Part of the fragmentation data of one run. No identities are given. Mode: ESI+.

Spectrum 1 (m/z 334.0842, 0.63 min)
m/z (Th),RA
158.9735,12
176.9839,8
224.0362,3
252.0303,7
257.0797,4
269.0099,3
270.0417,83
271.0460,7
288.0522,100
289.0555,8
293.0576,90
294.0617,9
311.0681,27
334.0833,6

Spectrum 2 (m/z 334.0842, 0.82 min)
m/z (Th),RA
158.9736,13
176.9840,7
224.0360,3
252.0305,8
257.0807,2
269.0093,3
270.0417,81
271.0453,7
288.0523,100
289.0560,7
293.0577,96
294.0622,8
311.0681,25
334.0845,6

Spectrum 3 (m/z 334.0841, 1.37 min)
m/z (Th),RA
158.9736,12
176.9841,7
250.1069,4
252.0312,9
270.0417,79
271.0448,6
287.0350,3
288.0523,100
289.0549,8
293.0577,92
294.0626,6
298.1272,3
311.0681,26
334.0831,6

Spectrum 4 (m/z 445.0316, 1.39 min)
m/z (Th),RA
110.0598,17
134.0598,80
151.9790,6
205.9894,24
223.9999,100
242.0109,21
267.9894,16
273.0309,29
296.0236,20
297.0309,57
314.0338,6
315.0421,47
339.0402,17
357.0533,7

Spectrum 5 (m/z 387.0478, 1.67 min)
m/z (Th),RA
113.0596,6
247.1663,22
309.9647,2
339.9880,7
340.9865,3
345.9921,2
347.0082,2
368.2616,2
387.0471,100

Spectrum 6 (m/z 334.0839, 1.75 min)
m/z (Th),RA
158.9734,12
176.9840,6
252.0302,9
257.0239,7
270.0417,84
271.0457,6
283.0115,8
287.0345,18
288.0521,100
289.0550,8
293.0576,76
294.0611,8
299.0341,17
311.0680,21

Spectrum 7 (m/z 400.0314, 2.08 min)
m/z (Th),RA
91.1118,2
205.9898,3
233.9841,60
234.9876,3
237.9789,2
250.0037,2
250.9860,3
251.9949,100
252.9983,7
275.0103,1
281.8843,1
294.0052,12
295.0059,2
306.0052,4

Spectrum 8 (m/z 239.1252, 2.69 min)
m/z (Th),RA
99.0439,3
125.0231,4
125.0595,3
139.0387,5
142.0496,4
153.0907,12
179.0338,4
179.0818,4
180.1015,5
181.0855,6
197.0802,8
198.1121,100
199.1153,6
239.1234,52

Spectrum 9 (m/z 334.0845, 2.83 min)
m/z (Th),RA
158.9735,9
215.0313,7
247.0272,41
252.0300,7
265.0378,100
266.0414,7
269.0577,12
270.0413,64
283.0483,34
288.0522,79
292.0735,7
293.0573,78
311.0686,19
334.0833,9

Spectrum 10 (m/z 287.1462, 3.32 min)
m/z (Th),RA
113.0594,20
151.0723,23
163.0723,100
164.0720,3
165.0880,6
177.0880,2
181.0828,29
195.0985,12
225.1090,15
242.0824,3
243.0646,10
265.1025,2
270.0753,10
271.0596,4

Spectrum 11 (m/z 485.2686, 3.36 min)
m/z (Th),RA
151.0724,69
153.0881,33
163.0723,72
165.0880,87
177.0880,22
183.0986,44
195.0986,100
207.0985,28
209.1140,28
227.1246,41
239.1246,64
253.1400,22
357.1633,48
389.1895,36

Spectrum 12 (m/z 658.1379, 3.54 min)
m/z (Th),RA
110.0598,2
136.0616,10
175.0752,3
219.0648,2
231.0646,15
257.0440,5
259.0598,3
259.0959,6
261.0754,2
277.0699,8
303.0491,100
304.0526,9
321.0596,10
496.1588,2

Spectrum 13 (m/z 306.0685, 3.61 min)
m/z (Th),RA
191.0699,30
213.0542,32
214.0576,7
219.0647,100
220.0680,21
235.0596,8
243.0647,21
245.0440,14
259.0599,6
261.0752,45
262.0786,11
263.0545,21
269.0439,20
287.0544,8

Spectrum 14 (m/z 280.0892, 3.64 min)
m/z (Th),RA
55.0180,43
177.0905,10
191.0698,51
205.0854,23
207.0647,36
217.0854,84
218.0887,21
219.0646,100
220.0679,23
233.0802,43
234.0836,11
243.0645,23
261.0751,76
262.0785,22

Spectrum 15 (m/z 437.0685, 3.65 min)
m/z (Th),RA
255.1121,7
287.0698,4
297.1226,7
299.0694,100
300.0728,13
315.0654,4
315.1330,10
316.0719,8
317.0792,8
317.1712,3
383.1812,3
401.1923,9
419.2023,24
437.0681,47

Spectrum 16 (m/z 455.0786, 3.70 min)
m/z (Th),RA
205.0583,3
257.0891,18
259.0750,4
287.0695,100
288.0742,16
307.0593,6
315.0643,86
316.0711,46
317.0763,5
324.1309,6
333.0747,16
342.1413,11
437.0682,4
455.0838,4

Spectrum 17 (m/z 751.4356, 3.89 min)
m/z (Th),RA
247.1662,29
248.1696,3
257.0804,1
387.2130,100
388.2165,14

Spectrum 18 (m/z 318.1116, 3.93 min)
m/z (Th),RA
120.0805,2
148.0753,15
149.0790,2
229.0738,2
236.0578,4
254.0691,14
259.1299,5
272.0799,100
273.0834,6
273.1449,2
277.0854,2
290.0904,27
291.0937,2
295.0957,12

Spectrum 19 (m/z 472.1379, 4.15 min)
m/z (Th),RA
120.0442,25
198.0547,17
246.0757,12
264.0862,63
265.0896,11
281.0237,11
335.0325,18
379.0955,29
391.0966,68
424.1179,100
425.1211,13
436.1177,82
437.1218,11
454.1295,21

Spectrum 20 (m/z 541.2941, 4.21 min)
m/z (Th),RA
165.0879,15
177.0878,95
178.0921,3
195.0985,19
207.0984,100
208.1018,5
227.1245,4
239.1243,1
253.1401,5
269.1350,3
283.1506,56
284.1536,4
301.1610,13
315.1767,4

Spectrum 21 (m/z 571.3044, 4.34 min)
m/z (Th),RA
151.0724,6
163.0723,19
165.0880,22
177.0879,86
195.0985,31
207.0984,100
208.1017,5
225.1089,10
239.1245,14
253.1402,9
269.1350,9
283.1507,53
301.1611,16
315.1767,4

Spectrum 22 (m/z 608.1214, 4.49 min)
m/z (Th),RA
231.0467,8
258.0757,25
259.0410,11
274.0527,16
275.0603,7
285.0204,7
286.0704,100
287.0369,8
287.0760,15
528.1113,8
557.0755,11
572.0995,51
573.1031,10
575.0868,7

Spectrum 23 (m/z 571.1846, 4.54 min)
m/z (Th),RA
177.0880,17
207.0985,19
307.0129,54
335.0078,30
356.0695,34
363.0755,15
374.0798,36
375.0856,10
391.0703,100
392.0762,23
409.0817,10
431.1377,45
432.0955,10
571.1847,63

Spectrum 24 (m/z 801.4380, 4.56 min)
m/z (Th),RA
58.0653,1
247.1662,33
248.1695,3
312.1703,1
387.2130,100
388.2166,14
401.1937,2
415.2330,2
434.2070,1
437.2146,50
438.2175,9

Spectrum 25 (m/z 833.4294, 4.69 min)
m/z (Th),RA
86.0979,2
134.0983,2
227.1748,2
275.0549,1
306.1415,2
401.1935,2
403.2097,2
417.1878,11
418.1909,2
419.1761,4
437.2149,8
438.2181,3
439.2304,100
440.2336,15

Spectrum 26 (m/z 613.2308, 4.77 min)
m/z (Th),RA
274.0645,41
276.0801,37
290.0597,13
294.0917,31
307.0132,48
335.0080,28
391.0705,67
392.0769,23
398.1165,36
416.1272,100
417.1306,14
473.1848,80
498.9886,13
613.2303,59

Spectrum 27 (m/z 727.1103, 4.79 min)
m/z (Th),RA
427.0052,19
428.0113,86
451.0276,18
453.9904,61
467.9694,45
485.9803,41
498.9877,21
551.0555,24
552.0626,20
633.0841,55
651.0950,100
652.0981,24
695.0839,64
696.0872,18

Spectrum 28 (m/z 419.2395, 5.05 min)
m/z (Th),RA
261.1469,1
299.1971,1
317.2075,2
362.1029,1
363.1123,1
373.1975,3
383.1824,1
401.1922,12
402.1955,2
419.2435,100

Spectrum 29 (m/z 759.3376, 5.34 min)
m/z (Th),RA
259.0997,15
277.1105,40
295.1210,14
300.1264,7
353.1423,5
381.1356,4
383.1813,4
399.1464,30
400.1505,5
417.1575,100
418.1609,11
435.1682,7
440.1736,23
759.3383,59

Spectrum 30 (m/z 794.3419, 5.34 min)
m/z (Th),RA
307.0130,44
335.0078,28
363.0751,13
383.1819,29
384.1854,8
391.0702,100
392.0694,40
409.0807,10
432.0966,17
433.2151,9
448.1278,22
579.2263,83
580.2296,21
597.2375,18

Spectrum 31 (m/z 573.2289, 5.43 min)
m/z (Th),RA
163.0724,36
165.0881,100
195.0987,55
255.0647,9
271.0596,55
315.0874,18
316.0593,15
328.0630,10
435.1408,9
465.1508,71
466.1540,9
541.2021,8
554.2698,20
555.2725,10

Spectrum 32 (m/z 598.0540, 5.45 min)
m/z (Th),RA
307.0130,18
308.0157,3
335.0078,9
345.0047,2
363.0749,4
391.0703,25
392.0758,10
409.0806,2
432.0962,3
555.0349,4
561.2160,2
579.2264,3
580.2291,2
598.0543,100

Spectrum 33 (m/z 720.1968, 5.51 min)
m/z (Th),RA
302.0476,4
362.0073,4
371.2184,13
392.0657,7
427.0586,8
428.0621,7
445.0689,12
446.0723,13
447.0704,4
448.1284,6
467.0289,41
468.0312,6
523.0917,100
524.0948,19

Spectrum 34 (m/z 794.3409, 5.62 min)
m/z (Th),RA
307.0129,20
335.0077,13
336.0034,14
345.0159,5
363.0739,5
391.0703,31
392.0657,100
393.0683,11
448.1279,96
449.1308,14
457.1898,7
579.2260,8
597.2369,41
598.2402,10

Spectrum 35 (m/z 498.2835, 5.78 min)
m/z (Th),RA
123.0438,18
145.1009,17
147.1166,22
156.1017,20
159.1165,16
182.1173,14
185.1321,15
219.1009,16
234.1484,13
260.1639,21
340.2263,50
358.2370,13
480.2766,13
498.2888,100

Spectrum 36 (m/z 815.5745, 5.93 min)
m/z (Th),RA
60.0445,51
95.0853,3
156.1016,3
219.1010,2
260.1640,3
282.2785,16
300.2889,20
318.2994,100
319.3028,12
340.2261,9
358.2365,3
480.2732,3
498.2838,20
499.2875,4

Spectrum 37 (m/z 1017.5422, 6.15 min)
m/z (Th),RA
246.1096,1
362.2076,2
380.2184,75
381.2218,9
502.2543,1
520.2656,100
521.2688,15

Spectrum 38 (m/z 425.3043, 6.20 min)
m/z (Th),RA
69.0699,14
71.0855,14
81.0698,26
95.0854,17
107.0853,20
109.1010,12
121.1010,11
171.0800,24
173.0958,40
201.1271,21
257.1532,16
389.2833,14
407.2974,19
425.3069,100

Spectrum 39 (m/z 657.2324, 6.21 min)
m/z (Th),RA
278.9818,2
334.9948,2
336.0032,13
345.0158,5
350.0551,2
374.0552,4
392.0654,100
393.0681,11
405.0732,2
419.0891,2
448.1279,98
449.1308,13
460.1277,5
657.2319,5

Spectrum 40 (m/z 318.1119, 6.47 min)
m/z (Th),RA
60.0446,18
95.0854,4
236.0576,4
254.0690,10
272.0801,100
273.0838,6
277.0873,6
278.1748,5
282.2790,5
290.0907,28
295.0959,31
300.2895,5
313.1063,5
318.1135,8

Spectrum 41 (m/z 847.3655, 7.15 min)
m/z (Th),RA
175.1479,9
201.1634,20
229.1947,9
336.0029,15
391.0564,10
392.0652,100
393.0681,11
432.0963,24
448.1281,82
449.1332,20
476.1229,35
489.1548,8
606.2372,16
650.2629,8

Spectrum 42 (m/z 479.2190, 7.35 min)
m/z (Th),RA
69.0698,4
95.0852,2
109.1010,4
156.0539,2
394.1671,33
395.1697,4
412.1783,100
413.1813,14
430.1885,12
435.1943,51
436.1974,8
443.0674,3
453.2050,2
456.2046,7

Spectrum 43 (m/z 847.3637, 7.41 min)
m/z (Th),RA
175.1477,5
201.1634,11
236.1485,5
336.0032,13
345.0159,6
392.0653,100
393.0675,11
432.0962,15
448.1279,90
449.1322,15
476.1228,24
477.1259,4
606.2367,11
650.2623,6

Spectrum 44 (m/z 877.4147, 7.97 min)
m/z (Th),RA
336.0755,16
364.0708,31
392.0649,68
412.1557,25
438.1435,83
448.1274,95
465.1308,92
483.2053,31
607.2448,22
609.2597,76
637.2916,22
662.2992,57
680.3089,100
681.3118,27

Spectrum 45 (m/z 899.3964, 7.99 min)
m/z (Th),RA
364.0711,11
412.1560,37
421.1411,12
438.1430,20
440.1875,13
442.2029,11
465.1306,93
466.1337,13
609.2596,100
610.2627,23
637.2910,28
680.3088,75
681.3120,20
899.3932,18

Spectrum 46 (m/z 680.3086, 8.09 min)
m/z (Th),RA
364.0704,15
412.1555,41
421.1402,15
438.1431,32
440.1875,14
447.1169,11
448.1267,13
465.1304,97
466.1331,13
483.2054,12
609.2595,100
610.2627,24
637.2911,31
680.3080,47

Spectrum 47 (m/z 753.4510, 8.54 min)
m/z (Th),RA
146.9815,1
377.2657,3
399.1766,100
400.1800,13
753.4517,11

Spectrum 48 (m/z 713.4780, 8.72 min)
m/z (Th),RA
163.0722,3
177.0879,100
178.0920,4
207.0984,69
208.1018,3
253.1402,7
283.1507,26
301.1611,4
541.3485,6
573.3741,8
585.3742,5
617.3997,7
649.4263,8
681.4523,3

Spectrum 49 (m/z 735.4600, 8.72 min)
m/z (Th),RA
86.0963,2
177.0880,4
184.0730,20
185.0766,2
207.0985,4
249.1089,1
325.1609,4
337.1585,10
381.1848,6
383.2006,2
401.2130,5
455.2207,2
703.4359,1
735.4604,100

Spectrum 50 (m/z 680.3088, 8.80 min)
m/z (Th),RA
364.0708,13
412.1560,37
421.1414,14
438.1435,24
440.1884,13
442.2028,10
448.1274,9
465.1309,100
466.1335,14
483.2059,9
609.2601,95
610.2629,23
637.2917,29
680.3085,46

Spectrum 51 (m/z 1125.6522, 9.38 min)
m/z (Th),RA
85.0270,2
91.0374,2
97.0268,2
347.0938,7
365.1037,2
509.1465,7
521.3074,9
527.1585,2
567.1881,6
683.3576,3
801.5461,3
845.4097,37
846.4130,7
1125.6514,100

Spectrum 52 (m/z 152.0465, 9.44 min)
m/z (Th),RA
69.9932,2
78.9986,4
88.0040,40
89.0017,11
97.0094,17
98.0070,4
100.0140,6
110.0598,2
111.0199,100
112.0176,29
115.9638,9
117.9592,2
133.9743,5
138.9798,5

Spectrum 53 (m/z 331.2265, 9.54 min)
m/z (Th),RA
95.0489,43
107.0852,34
109.1010,100
121.1009,33
123.0438,47
135.1165,46
141.0544,47
163.1479,53
188.0550,44
189.1634,35
191.1792,44
295.2052,37
313.2153,71
331.2282,62

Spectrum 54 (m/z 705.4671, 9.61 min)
m/z (Th),RA
67.0536,2
69.0691,2
69.9584,3
81.0689,2
95.0845,2
121.0997,2
163.0349,2
184.0728,6
375.2496,2
377.2657,4
565.4211,100
566.4243,23
687.3649,2
705.4677,96

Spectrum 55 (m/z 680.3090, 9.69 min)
m/z (Th),RA
288.0521,10
364.0709,13
412.1558,37
421.1408,13
438.1429,21
440.1877,11
442.2025,9
453.1829,9
465.1307,100
466.1334,12
609.2598,80
610.2626,17
637.2914,24
680.3077,34

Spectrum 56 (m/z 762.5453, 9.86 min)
m/z (Th),RA
86.0962,3
120.9660,1
124.9995,1
184.0730,24
185.0766,4
186.0773,1
306.2783,1
346.2711,2
457.2320,2
482.3071,4
510.3038,1
600.4922,1
744.5378,1
762.5453,100

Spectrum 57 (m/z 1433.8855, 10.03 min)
m/z (Th),RA
412.1560,70
438.1408,17
465.1306,96
483.2072,16
484.2133,28
501.2179,18
502.2234,23
609.2596,100
637.2905,38
680.3086,77
806.4844,20
1026.7036,22
1056.7180,25
1074.7242,51

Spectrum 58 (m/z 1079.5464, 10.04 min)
m/z (Th),RA
184.0730,15
364.0706,10
412.1558,44
421.1409,12
438.1417,18
440.1892,11
465.1306,100
466.1349,12
483.2059,11
609.2596,94
610.2616,17
637.2907,30
680.3087,73
681.3113,19

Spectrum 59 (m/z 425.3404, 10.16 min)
m/z (Th),RA
57.0701,17
69.0698,100
81.0698,18
83.0854,31
85.0646,37
95.0853,11
107.0853,11
111.0802,13
113.0595,22
173.0955,15
187.1115,11
207.1376,10
220.1691,10
301.2158,20

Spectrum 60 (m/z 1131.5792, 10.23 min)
m/z (Th),RA
412.1561,85
430.1664,28
465.1306,39
484.2132,93
501.2163,27
502.2239,63
525.2396,47
609.2601,22
697.3110,28
769.3842,31
841.4399,61
912.4914,100
913.4938,27
1131.5789,88

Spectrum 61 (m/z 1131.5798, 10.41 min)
m/z (Th),RA
412.1559,70
430.1669,21
465.1306,30
484.2136,70
501.2159,21
502.2237,46
525.2402,31
609.2601,18
697.3123,19
769.3836,20
841.4412,49
912.4916,100
913.4938,21
1131.5786,93

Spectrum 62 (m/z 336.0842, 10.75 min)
m/z (Th),RA
169.9743,5
187.9848,6
211.0012,9
215.9795,6
229.9589,100
233.9898,14
238.9956,34
257.0061,12
280.0224,10
290.0527,7
295.0575,19
313.0684,40
314.0703,5
336.0844,46

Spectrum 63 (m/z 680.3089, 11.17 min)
m/z (Th),RA
69.0698,10
288.0524,10
364.0706,10
412.1558,31
421.1402,12
438.1430,20
440.1882,13
447.1178,8
465.1306,100
466.1346,12
609.2598,62
610.2621,15
637.2917,22
680.3087,29

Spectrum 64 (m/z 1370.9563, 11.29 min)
m/z (Th),RA
383.1395,13
439.2019,43
440.2056,11
495.2646,100
496.2679,32
497.2702,4
551.3273,58
552.3310,21
607.3893,53
608.3930,23
663.4515,93
664.4550,43
665.4574,8
708.5086,11

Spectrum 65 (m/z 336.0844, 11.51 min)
m/z (Th),RA
163.1109,4
187.9853,8
211.0010,7
229.9589,100
230.9620,4
233.9899,13
238.9956,30
254.0313,4
257.0055,11
280.0216,8
290.0526,5
295.0576,17
313.0681,28
336.0844,34

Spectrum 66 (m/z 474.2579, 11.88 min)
m/z (Th),RA
62.9818,7
129.0204,2
160.0293,3
190.0832,3
229.0676,31
241.0678,4
273.0580,31
318.0874,3
403.2063,3
404.2100,3
430.2297,6
452.9003,3
456.2483,5
474.2579,100

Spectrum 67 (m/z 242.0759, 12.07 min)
m/z (Th),RA
59.0605,7
106.9504,100
168.0565,4
174.9377,6
178.9597,13
182.1173,45
184.8885,7
199.1151,9
200.1174,36
200.2373,7
200.8628,11
201.1161,7
201.9760,12
242.0756,23

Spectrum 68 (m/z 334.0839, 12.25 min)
m/z (Th),RA
158.9735,10
176.9841,5
224.0362,2
252.0304,7
270.0417,68
271.0446,5
287.0555,3
288.0522,74
289.0553,5
293.0575,100
294.0604,8
311.0681,25
312.0708,2
334.0840,39

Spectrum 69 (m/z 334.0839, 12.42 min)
m/z (Th),RA
158.9735,10
176.9841,5
224.0361,2
252.0302,7
269.0101,2
270.0417,64
271.0443,5
288.0522,69
289.0550,5
293.0575,100
294.0605,8
311.0680,27
312.0709,2
334.0840,16

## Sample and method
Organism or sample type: Alternaria
Instrument: Q Exactive
Extract: ethyl acetate
Method: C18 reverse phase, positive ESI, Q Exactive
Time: 3 weeks
Material: fungal culture extract
Dataset: Chemical and Genetic Fungal Diversity
Keywords: LCMS, ALTERNARIA
